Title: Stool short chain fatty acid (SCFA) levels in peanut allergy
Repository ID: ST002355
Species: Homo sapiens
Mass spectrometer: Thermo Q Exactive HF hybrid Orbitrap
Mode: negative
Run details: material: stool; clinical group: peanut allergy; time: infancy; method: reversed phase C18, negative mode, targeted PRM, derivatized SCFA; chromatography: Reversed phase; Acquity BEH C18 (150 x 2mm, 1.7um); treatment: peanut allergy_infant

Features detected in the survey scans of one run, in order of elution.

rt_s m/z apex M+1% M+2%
311 299.0557 1.3e4 - -
311 360.9779 1.3e4 - -
311 362.9754 8.7e3 - -
311 460.8575 6.9e3 - -
311 352.9199 6.2e3 - -
311 214.9484 5.8e3 - -
311 387.9443 5.0e3 - -
311 360.9141 5.0e3 - -
311 361.9676 1.2e4 - -
311 256.9374 7.1e3 - -
311 390.8925 6.4e3 - -
311 174.9334 6.1e3 - -
311 226.1105 5.3e3 - -
311 475.8606 4.8e3 - -
311 321.0376 7.2e3 - -
311 154.9274 5.2e3 - -
311 320.8914 5.9e3 - -
311 277.9068 4.7e3 - -
312 166.0134 6.9e3 - -
312 323.9387 5.7e3 - -
312 197.0428 5.0e3 - -
312 155.0454 4.6e3 - -
312 220.9238 4.7e3 - -
312 189.8702 6.0e3 - -
312 282.8801 5.6e3 - -
312 272.0351 5.5e3 - -
312 216.9370 4.8e3 - -
312 298.8878 5.3e3 - -
312 198.8850 5.2e3 - -
313 268.1135 1.6e4 - -
313 199.8992 1.3e4 - -
313 328.0903 1.1e4 - -
313 309.1209 7.5e3 - -
313 172.8674 7.2e3 - -
313 276.9225 6.5e3 - -
313 303.9323 6.4e3 - -
313 155.0706 6.0e3 - -
313 354.8966 5.8e3 - -
313 284.9323 4.8e3 - -
313 331.1093 4.7e3 - -
313 421.8429 6.9e3 - -
313 166.0137 8.1e3 - -
313 263.8896 6.6e3 - -
313 210.9299 4.7e3 - -
314 469.9136 5.5e3 - -
314 169.0864 5.4e3 - -
314 447.9100 6.0e3 - -
314 292.8706 5.4e3 - -
314 264.9096 5.2e3 - -
314 333.8778 4.6e3 - -
314 198.9222 6.2e3 - -
314 341.9061 6.2e3 - -
314 228.9941 6.1e3 - -
314 314.8743 6.0e3 - -
314 270.9488 5.7e3 - -
314 226.9002 5.1e3 - -
314 196.9435 4.9e3 - -
315 187.9340 8.3e3 - -
315 418.8466 7.5e3 - -
315 240.9030 5.4e3 - -
315 219.8625 4.7e3 - -
315 174.9981 8.1e3 - -
315 333.8954 6.7e3 - -
315 207.9758 5.8e3 - -
315 224.8829 5.6e3 - -
315 272.9446 5.4e3 - -
315 296.8826 5.3e3 - -
315 208.0725 5.8e3 - -
315 355.8618 5.6e3 - -
315 336.8911 4.8e3 - -
315 306.8591 4.6e3 - -
316 199.8992 1.4e4 - -
316 199.0020 9.8e3 - -
316 287.9130 6.1e3 - -
316 186.9334 5.5e3 - -
316 264.9288 5.4e3 - -
316 172.9407 2.8e4 - -
316 182.9210 1.6e4 - -
316 154.9457 6.7e3 - -
316 189.9207 5.7e3 - -
317 261.9200 4.9e3 - -
317 308.9074 6.1e3 - -
317 326.8549 4.8e3 - -
317 230.7663 4.6e3 - -
317 294.1101 1.3e4 - -
317 180.8127 6.2e3 - -
317 401.8831 5.2e3 - -
317 199.8992 1.1e4 - -
317 166.0137 7.1e3 - -
317 193.9263 5.4e3 - -
318 165.9300 6.2e3 - -
318 194.9663 5.0e3 - -
318 300.9857 5.9e3 - -
318 288.9149 5.2e3 - -
318 359.8531 4.9e3 - -
318 242.8752 7.4e3 - -
318 171.9404 7.3e3 - -
318 271.9022 7.3e3 - -
318 363.8764 6.2e3 - -
318 220.9127 6.5e3 - -
319 182.9211 1.8e4 - -
319 189.0528 7.4e3 - -
319 169.0500 7.2e3 - -
319 323.9386 5.6e3 - -
319 214.9702 5.6e3 - -
319 197.0428 5.4e3 - -
319 174.9962 2.6e4 - -
319 199.8991 1.2e4 - -
319 204.9366 6.7e3 - -
319 231.9555 5.8e3 - -
319 281.8552 5.5e3 - -
319 267.9090 5.3e3 - -
319 380.9233 5.0e3 - -
319 226.9004 4.7e3 - -
319 235.8636 8.0e3 - -
319 191.1073 5.0e3 - -
320 354.8971 5.9e3 - -
320 295.9056 5.9e3 - -
320 199.9210 5.5e3 - -
320 181.0156 1.3e4 - -
320 243.0104 8.2e3 - -
320 488.8949 6.4e3 - -
320 341.9061 5.0e3 - -
320 292.8707 5.5e3 - -
320 154.0138 5.2e3 - -
320 285.9272 4.6e3 - -
320 329.8389 4.6e3 - -
321 196.9465 1.1e4 - -
321 296.8906 7.9e3 - -
321 492.8063 6.9e3 - -
321 155.8734 6.9e3 - -
321 263.8896 5.4e3 - -
321 271.9022 5.1e3 - -
321 182.9210 1.8e4 - -
321 268.0943 7.1e3 - -
321 400.9099 6.8e3 - -
321 274.9606 6.8e3 - -
321 216.9371 6.5e3 - -
321 460.8576 5.7e3 - -
321 350.1840 6.0e3 - -
321 268.1135 5.8e3 - -
321 324.9085 5.6e3 - -
321 226.9006 5.5e3 - -
321 282.8802 4.9e3 - -
322 481.8773 5.7e3 - -
322 265.0946 1.0e4 - -
322 165.9300 5.2e3 - -
322 441.8934 5.0e3 - -
322 222.9194 4.7e3 - -
322 310.0686 9.1e3 - -
322 168.9055 5.6e3 - -
322 265.9281 5.6e3 - -
322 395.9619 5.6e3 - -
322 433.8374 4.8e3 - -
322 287.9131 4.8e3 - -
322 165.0186 9.8e3 - -
322 168.9232 8.1e3 - -
322 259.9196 6.7e3 - -
322 317.8925 6.2e3 - -
322 237.8976 5.5e3 - -
322 356.9246 5.1e3 - -
322 226.1105 5.0e3 - -
322 155.0454 4.7e3 - -
323 469.9137 5.7e3 - -
323 295.9056 5.6e3 - -
323 199.8993 1.2e4 - -
323 290.8739 5.6e3 - -
323 303.9503 5.3e3 - -
323 177.9517 5.6e3 - -
323 283.9545 5.3e3 - -
323 284.9551 5.1e3 - -
323 186.8876 5.1e3 - -
323 434.8734 6.0e3 - -
324 351.0952 6.5e3 - -
324 323.9386 6.2e3 - -
324 197.0428 5.2e3 - -
324 248.8909 5.1e3 - -
324 264.9096 4.7e3 - -
324 182.9212 1.9e4 - -
324 339.9123 7.1e3 - -
324 169.0864 6.0e3 - -
324 276.9225 5.6e3 - -
324 230.7663 5.6e3 - -
324 326.8549 5.2e3 - -
324 166.9260 1.4e4 - -
324 166.0137 8.8e3 - -
324 334.8810 5.4e3 - -
324 220.9238 4.7e3 - -
325 318.8753 6.4e3 - -
325 220.9128 5.8e3 - -
325 174.9977 1.6e4 - -
325 199.8992 1.5e4 - -
325 235.9922 9.2e3 - -
325 365.9027 6.3e3 - -
325 481.8772 4.9e3 - -
326 244.9604 6.9e3 - -
326 333.8955 5.9e3 - -
326 345.8647 5.8e3 - -
326 475.8605 5.4e3 - -
326 168.0020 5.0e3 - -
326 163.0393 4.9e3 - -
326 243.0110 6.2e3 - -
326 492.8064 5.9e3 - -
326 186.9334 5.2e3 - -
326 418.8466 4.9e3 - -
326 344.9795 4.7e3 - -
326 456.8796 4.6e3 - -
326 174.9962 2.3e4 - -
326 235.9897 1.3e4 - -
326 181.0160 1.2e4 - -
326 385.9395 9.0e3 - -
326 384.8629 7.9e3 - -
326 192.9323 6.3e3 - -
326 256.9373 4.7e3 - -
326 155.0706 4.6e3 - -
327 207.0119 1.6e4 - -
327 180.8126 8.5e3 - -
327 463.8966 8.3e3 - -
327 199.8990 1.2e4 - -
327 215.9264 5.9e3 - -
327 267.8482 5.4e3 - -
327 287.0637 6.2e3 - -
327 298.8878 5.8e3 - -
327 237.9077 5.5e3 - -
327 187.0607 5.0e3 - -
328 336.8911 4.6e3 - -
328 469.9136 6.2e3 - -
328 190.9042 5.9e3 - -
328 271.9022 5.7e3 - -
328 259.9196 5.6e3 - -
328 270.9488 5.1e3 - -
328 198.9223 5.0e3 - -
328 265.9280 4.9e3 - -
328 155.8734 6.7e3 - -
328 359.8531 5.9e3 - -
328 410.8131 5.3e3 - -
328 306.8592 4.6e3 - -
329 176.8167 2.2e4 - -
329 191.1073 6.2e3 - -
329 271.9246 5.8e3 - -
329 182.9211 1.7e4 - -
329 292.0556 7.4e3 - -
329 316.9327 6.5e3 - -
329 310.8580 6.3e3 - -
329 154.9457 5.8e3 - -
329 481.8772 4.9e3 - -
329 276.9801 5.4e3 - -
329 356.9245 5.4e3 - -
329 288.9369 1.0e4 - -
329 199.8992 1.0e4 - -
329 226.9005 6.2e3 - -
329 441.8930 5.4e3 - -
330 166.0137 7.1e3 - -
330 423.8436 6.0e3 - -
330 231.9555 4.6e3 - -
330 207.0510 6.2e3 - -
330 216.9370 5.8e3 - -
330 365.9026 5.4e3 - -
330 186.8876 5.0e3 - -
330 240.9030 4.9e3 - -
330 324.9085 5.6e3 - -
330 177.9517 5.3e3 - -
331 416.0029 1.0e4 - -
331 361.0909 7.7e3 - -
331 272.9446 6.3e3 - -
331 187.8731 5.8e3 - -
331 248.8911 5.1e3 - -
331 220.9127 4.9e3 - -
331 154.9228 4.7e3 - -
331 197.0427 4.6e3 - -
331 308.1257 2.7e4 - -
331 173.0814 2.4e4 - -
331 306.9038 9.2e3 - -
331 295.8821 6.2e3 - -
331 324.9643 1.8e4 - -
331 280.9277 1.2e4 - -
331 314.9245 1.2e4 - -
331 270.0736 5.4e3 - -
331 160.9147 5.4e3 - -
331 277.9361 7.7e3 - -
331 390.8925 6.5e3 - -
331 348.8597 5.7e3 - -
331 371.1214 5.2e3 - -
332 294.0348 3.0e4 - -
332 279.9380 2.3e4 - -
332 314.9356 1.8e4 - -
332 178.0253 1.8e4 - -
332 226.0469 6.5e3 - -
332 492.8064 6.4e3 - -
332 288.9149 5.3e3 - -
332 308.9124 5.3e3 - -
332 266.9903 5.2e3 - -
332 309.1292 4.9e3 - -
332 284.9324 4.9e3 - -
332 392.9521 1.7e4 - -
332 237.9562 5.6e3 - -
332 295.9056 5.4e3 - -
332 261.9659 4.7e3 - -
332 182.9880 4.6e3 - -
332 199.8992 1.3e4 - -
332 235.9920 1.0e4 - -
332 323.9096 7.7e3 - -
332 154.0138 6.0e3 - -
332 281.8551 5.1e3 - -
333 217.0213 9.1e3 - -
333 377.8580 8.0e3 - -
333 271.9248 7.7e3 - -
333 192.9323 5.9e3 - -
333 214.9484 5.9e3 - -
333 185.0425 5.4e3 - -
333 179.0331 1.0e4 - -
333 196.9434 5.5e3 - -
333 174.9976 2.0e4 - -
333 334.8810 4.8e3 - -
333 436.8778 1.4e4 - -
333 401.9261 1.2e4 - -
333 304.9071 1.2e4 - -
333 196.9466 1.1e4 - -
333 316.0168 1.0e4 - -
333 207.9758 6.4e3 - -
333 341.9061 6.2e3 - -
333 271.9023 5.2e3 - -
334 154.9274 5.4e3 - -
334 253.0600 8.5e3 - -
334 264.9288 4.8e3 - -
334 387.8765 4.7e3 - -
334 174.9143 2.6e4 - -
334 342.0324 2.0e4 - -
334 279.1102 9.8e3 - -
334 222.9615 9.4e3 - -
334 342.9480 9.4e3 - -
334 410.0202 8.3e3 - -
334 225.0619 7.7e3 - -
334 415.8673 6.6e3 - -
334 274.9606 6.3e3 - -
334 404.0030 6.1e3 - -
334 434.8736 5.8e3 - -
334 310.0217 1.4e4 - -
334 337.0408 8.2e3 - -
334 166.0134 7.7e3 - -
334 396.9856 5.8e3 - -
334 162.9817 5.7e3 - -
334 172.8674 4.9e3 - -
335 388.0382 2.0e4 - -
335 234.0521 7.2e3 - -
335 418.9678 6.4e3 - -
335 180.0835 2.0e4 - -
335 317.8925 7.4e3 - -
335 450.0087 6.0e3 - -
335 350.0304 5.9e3 - -
335 207.9847 5.9e3 - -
335 380.9233 5.8e3 - -
335 163.0394 5.7e3 - -
335 226.9004 5.1e3 - -
335 182.9210 1.6e4 - -
335 456.0260 7.2e3 - -
335 224.8828 5.8e3 - -
335 290.8738 5.5e3 - -
335 300.9859 4.7e3 - -
336 382.0211 1.8e4 - -
336 181.0166 1.2e4 - -
336 208.0725 5.6e3 - -
336 187.8731 5.3e3 - -
336 193.9319 5.2e3 - -
336 365.9026 7.4e3 - -
336 377.8444 6.5e3 - -
336 171.1021 6.4e3 - -
336 166.0138 6.1e3 - -
336 256.9374 5.7e3 - -
336 163.8967 5.1e3 - -
336 179.9984 1.6e4 - -
336 241.8922 5.7e3 - -
336 332.9325 5.1e3 - -
336 276.9801 5.1e3 - -
337 235.8620 1.3e4 - -
337 180.8128 9.4e3 - -
337 366.8881 6.7e3 - -
337 324.9085 6.1e3 - -
337 207.0119 5.6e3 - -
337 308.9075 5.5e3 - -
337 186.9334 5.4e3 - -
337 244.9604 5.3e3 - -
337 237.9561 4.9e3 - -
337 174.9978 1.6e4 - -
337 365.8893 1.3e4 - -
337 235.9924 8.5e3 - -
337 204.9366 5.3e3 - -
337 242.8762 7.3e3 - -
337 334.8811 6.1e3 - -
337 384.8630 5.2e3 - -
338 174.9145 2.5e4 - -
338 227.9667 6.4e3 - -
338 226.1106 6.0e3 - -
338 489.8302 7.4e3 - -
338 376.9043 6.8e3 - -
338 292.8707 5.5e3 - -
338 336.1684 8.9e3 - -
338 162.8383 5.9e3 - -
338 320.8914 5.8e3 - -
338 207.9757 5.3e3 - -
